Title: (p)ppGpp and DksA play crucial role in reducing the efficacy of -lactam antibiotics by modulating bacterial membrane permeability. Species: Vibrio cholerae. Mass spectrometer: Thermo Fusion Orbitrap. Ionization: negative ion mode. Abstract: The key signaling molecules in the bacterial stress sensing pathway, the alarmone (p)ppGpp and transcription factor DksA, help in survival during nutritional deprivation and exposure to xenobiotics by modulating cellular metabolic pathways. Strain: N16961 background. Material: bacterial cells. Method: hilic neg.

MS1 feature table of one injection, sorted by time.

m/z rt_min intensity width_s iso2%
132.868 0.05 2.2e5 11 -
134.865 0.05 1.3e5 11 -
134.866 0.05 7.3e4 13 -
162.839 0.14 2.1e5 39 -
164.836 0.14 7.0e4 35 -
160.842 0.26 2.1e5 39 -
116.928 0.82 2.2e5 12 -
666.060 0.85 4.9e5 5 10
293.180 0.88 2.5e6 7 4
473.283 0.88 1.3e6 9 5
421.227 0.88 1.2e6 7 4
337.206 0.88 2.4e5 5 -
381.232 0.88 9.8e4 7 -
423.162 0.88 9.5e4 5 -
321.211 0.88 7.6e4 5 -
363.125 0.88 6.5e4 5 -
265.148 0.91 8.1e6 7 4
325.185 0.91 7.0e6 7 5
311.169 0.91 5.7e6 7 4
339.200 0.91 4.5e6 7 5
485.283 0.91 2.4e6 7 5
297.153 0.91 1.2e6 9 4
309.175 0.91 7.2e5 7 -
353.201 0.91 3.2e5 7 5
659.466 0.91 1.8e5 7 -
397.227 0.91 1.1e5 7 -
353.216 0.91 8.8e4 7 -
409.146 0.91 8.5e4 7 -
685.482 0.91 7.2e4 7 -
337.185 0.91 5.7e4 7 -
323.169 0.91 5.2e4 5 -
657.450 0.91 5.1e4 7 -
266.148 0.91 5.0e4 7 -
773.534 0.94 3.4e5 7 -
275.169 0.94 1.8e5 7 -
339.254 0.94 1.0e5 9 -
719.487 0.97 1.6e7 7 10
745.503 0.97 5.0e6 7 25
717.472 0.97 3.3e6 7 -
693.471 0.97 1.9e6 9 8
691.456 0.97 1.1e6 9 -
759.518 0.97 1.5e5 7 -
733.503 0.97 1.0e5 7 -
817.465 0.97 7.3e4 7 -
567.356 0.97 6.3e4 7 -
705.472 0.97 6.3e4 7 -
689.440 0.97 5.5e4 7 -
351.290 1.00 4.2e5 7 -
711.448 1.00 2.2e5 7 -
665.440 1.00 1.3e5 7 -
250.145 1.00 5.5e4 9 -
283.264 1.03 3.2e7 7 2
281.249 1.03 2.0e7 7 -
112.985 1.03 1.5e6 7 -
269.249 1.03 1.4e6 7 -
443.247 1.03 1.3e6 7 -
126.905 1.03 5.7e5 5 -
134.894 1.03 5.5e5 7 -
311.296 1.03 5.4e5 7 -
295.264 1.03 5.2e5 7 -
297.280 1.03 2.6e5 7 -
381.242 1.03 2.1e5 5 -
323.259 1.03 1.9e5 7 -
68.996 1.03 1.8e5 7 -
136.892 1.03 1.6e5 9 -
379.226 1.03 1.3e5 7 -
671.466 1.03 1.3e5 9 -
735.482 1.03 6.8e4 7 -
253.218 1.05 6.4e7 7 -
255.233 1.05 3.9e7 7 1
393.278 1.05 1.0e7 5 32
403.306 1.05 4.7e6 9 3
611.526 1.05 3.5e6 5 -
585.510 1.05 3.4e6 5 7
583.494 1.05 3.2e6 5 -
400.307 1.05 2.3e6 7 -
628.470 1.05 1.8e6 5 -
614.545 1.05 1.2e6 5 -
630.486 1.05 1.1e6 5 -
241.217 1.05 6.3e5 7 -
658.517 1.05 5.1e5 5 -
351.194 1.05 5.0e5 7 -
390.240 1.05 5.0e5 7 -
297.244 1.05 4.0e5 7 -
656.501 1.05 3.5e5 5 -
267.233 1.05 3.5e5 7 -
353.210 1.05 3.2e5 7 -
251.202 1.05 3.1e5 7 -
445.353 1.05 2.3e5 5 -
233.155 1.05 2.0e5 9 -
279.233 1.05 1.8e5 9 -
643.434 1.05 1.4e5 7 -
645.451 1.05 1.3e5 7 -
299.223 1.05 1.1e5 7 -
337.179 1.05 1.1e5 9 -
301.239 1.05 1.0e5 7 -
305.189 1.05 1.0e5 5 -
313.079 1.05 8.9e4 7 -
291.196 1.05 8.9e4 5 -
339.194 1.05 8.0e4 7 -
205.160 1.05 7.5e4 9 -
335.220 1.05 7.2e4 5 -
389.291 1.09 8.7e7 7 3
417.322 1.09 4.3e7 7 3
227.202 1.09 2.1e7 7 1
374.245 1.09 2.0e7 7 2
434.266 1.09 1.9e7 7 3
375.275 1.09 7.6e6 9 3
365.247 1.09 7.2e6 7 31
420.250 1.09 4.0e6 9 3
410.222 1.09 3.7e6 7 27
372.276 1.09 3.4e6 7 -
269.212 1.09 2.2e6 7 -
557.479 1.09 1.7e6 7 -
225.186 1.09 1.2e6 7 -
667.422 1.09 1.1e6 5 -
602.454 1.09 7.8e5 7 8
669.438 1.09 6.4e5 5 -
301.166 1.09 4.5e5 7 -
361.187 1.09 3.6e5 7 -
271.228 1.09 3.4e5 9 -
697.469 1.09 2.2e5 7 -
325.179 1.09 2.2e5 7 -
749.497 1.09 1.3e5 5 -
239.202 1.09 1.1e5 7 -
347.172 1.09 8.9e4 11 -
299.259 1.09 8.5e4 14 -
213.186 1.09 7.8e4 7 -
277.181 1.09 6.7e4 11 -
295.228 1.09 6.5e4 9 -
787.471 1.09 6.3e4 9 -
253.267 1.09 5.6e4 9 -
311.163 1.09 5.6e4 7 -
408.207 1.09 5.2e4 7 -
473.218 1.12 3.1e7 7 5
459.202 1.12 4.2e6 9 4
449.174 1.12 2.0e6 9 31
456.203 1.12 1.5e6 7 4
361.260 1.12 6.4e5 7 -
641.406 1.12 5.8e5 5 -
199.170 1.12 4.4e5 7 -
293.176 1.12 2.6e5 9 -
239.060 1.12 2.5e5 9 -
241.181 1.12 1.7e5 9 -
243.197 1.12 1.7e5 7 -
824.427 1.12 1.1e5 5 -
267.197 1.12 1.0e5 7 -
152.035 1.12 1.0e5 14 -
435.233 1.12 5.8e4 7 -
515.265 1.12 5.2e4 7 -
463.328 1.15 3.1e5 5 -
171.139 1.15 2.2e5 7 -
215.165 1.15 2.0e5 5 -
491.359 1.15 1.4e5 7 -
223.028 1.15 1.1e5 11 -
402.323 1.15 7.8e4 7 -
165.041 1.17 3.4e5 7 -
183.103 1.17 3.0e5 7 -
437.241 1.17 2.8e5 7 -
157.123 1.17 2.2e5 7 -
151.040 1.17 1.9e5 7 -
225.062 1.17 9.3e4 5 -
511.304 1.17 9.1e4 5 -
195.811 1.17 8.7e4 12 -
267.114 1.17 6.8e4 7 -
489.213 1.17 6.5e4 7 -
213.150 1.17 6.3e4 9 -
547.255 1.17 5.1e4 5 -
182.046 1.17 5.0e4 5 -
483.273 1.20 2.2e6 7 -
481.257 1.20 1.1e6 7 -
509.288 1.20 9.3e5 7 4
134.894 1.20 4.8e5 9 -
144.045 1.20 3.1e5 9 -
253.145 1.20 2.0e5 7 -
136.892 1.20 1.4e5 9 -
197.808 1.20 1.1e5 12 -
162.940 1.20 9.6e4 7 -
129.056 1.20 8.8e4 7 -
163.076 1.20 7.4e4 7 -
135.921 1.20 7.2e4 7 -
146.966 1.20 6.6e4 7 -
135.895 1.20 6.2e4 20 -
153.868 1.20 5.1e4 9 -
209.155 1.20 5.1e4 7 -
199.805 1.20 5.0e4 7 -
455.242 1.23 1.3e5 7 -
108.902 1.23 8.7e4 11 -
128.959 1.23 6.5e4 12 -
110.899 1.23 5.9e4 11 -
187.134 1.23 5.2e4 7 -
746.498 1.26 1.5e5 7 -
772.514 1.26 6.7e4 7 -
129.092 1.26 5.2e4 41 -
714.508 1.29 3.5e6 5 -
717.529 1.29 1.6e5 5 -
728.524 1.29 1.3e5 7 -
149.061 1.29 9.2e4 7 -
285.126 1.29 7.7e4 7 -
786.470 1.29 7.2e4 14 -
